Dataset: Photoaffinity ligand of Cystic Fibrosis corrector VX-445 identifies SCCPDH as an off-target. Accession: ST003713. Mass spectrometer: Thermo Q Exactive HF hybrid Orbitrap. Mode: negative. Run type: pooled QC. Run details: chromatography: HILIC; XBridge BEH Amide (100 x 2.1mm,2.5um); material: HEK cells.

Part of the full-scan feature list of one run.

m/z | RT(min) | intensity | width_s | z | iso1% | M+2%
87.009 | 2.18 | 6.0e4 | 2 | - | - | -
216.054 | 2.18 | 3.8e4 | 5 | - | - | -
131.013 | 2.20 | 1.8e5 | 3 | - | - | -
179.014 | 2.20 | 4.8e4 | 9 | - | - | -
133.011 | 2.21 | 2.0e5 | 4 | - | - | -
220.026 | 2.21 | 3.8e4 | 12 | - | - | -
300.904 | 2.21 | 3.1e4 | 8 | - | - | -
132.015 | 2.22 | 1.1e5 | 14 | - | - | -
98.061 | 2.22 | 2.6e4 | 8 | - | - | -
177.018 | 2.22 | 7.4e4 | 11 | - | - | -
129.020 | 2.22 | 3.9e4 | 11 | - | - | -
218.031 | 2.23 | 1.2e5 | 9 | 1 | 18 | -
166.050 | 2.23 | 7.1e4 | 18 | - | - | -
217.034 | 2.23 | 5.5e4 | 9 | - | - | -
103.024 | 2.23 | 3.7e4 | 12 | - | - | -
176.038 | 2.23 | 1.6e5 | 9 | - | - | -
262.038 | 2.23 | 8.4e4 | 8 | - | - | -
176.022 | 2.23 | 5.4e4 | 11 | - | - | -
164.983 | 2.23 | 2.5e4 | 14 | - | - | -
133.011 | 2.24 | 2.2e5 | 9 | 1 | 16 | 60
247.028 | 2.24 | 9.7e4 | 9 | - | - | -
175.020 | 2.24 | 4.8e4 | 10 | - | - | -
146.923 | 2.24 | 3.8e4 | 27 | - | - | -
245.030 | 2.24 | 3.4e4 | 9 | - | - | -
116.043 | 2.24 | 2.5e4 | 12 | - | - | -
131.013 | 2.24 | 2.2e5 | 9 | - | - | -
203.015 | 2.24 | 1.6e5 | 6 | - | - | -
130.016 | 2.24 | 1.6e5 | 12 | 1 | 9 | -
202.019 | 2.24 | 1.5e5 | 9 | - | - | -
263.034 | 2.24 | 5.6e4 | 8 | - | - | -
174.024 | 2.24 | 5.6e4 | 9 | - | - | -
116.999 | 2.25 | 3.8e4 | 13 | - | - | -
206.017 | 2.25 | 3.4e4 | 10 | - | - | -
306.045 | 2.25 | 3.2e4 | 6 | - | - | -
219.027 | 2.25 | 9.2e4 | 9 | - | - | -
157.015 | 2.25 | 8.7e4 | 12 | - | - | -
261.042 | 2.25 | 6.4e4 | 8 | - | - | -
220.029 | 2.25 | 6.4e4 | 9 | - | - | -
231.016 | 2.25 | 3.4e4 | 8 | - | - | -
274.040 | 2.25 | 3.0e4 | 7 | - | - | -
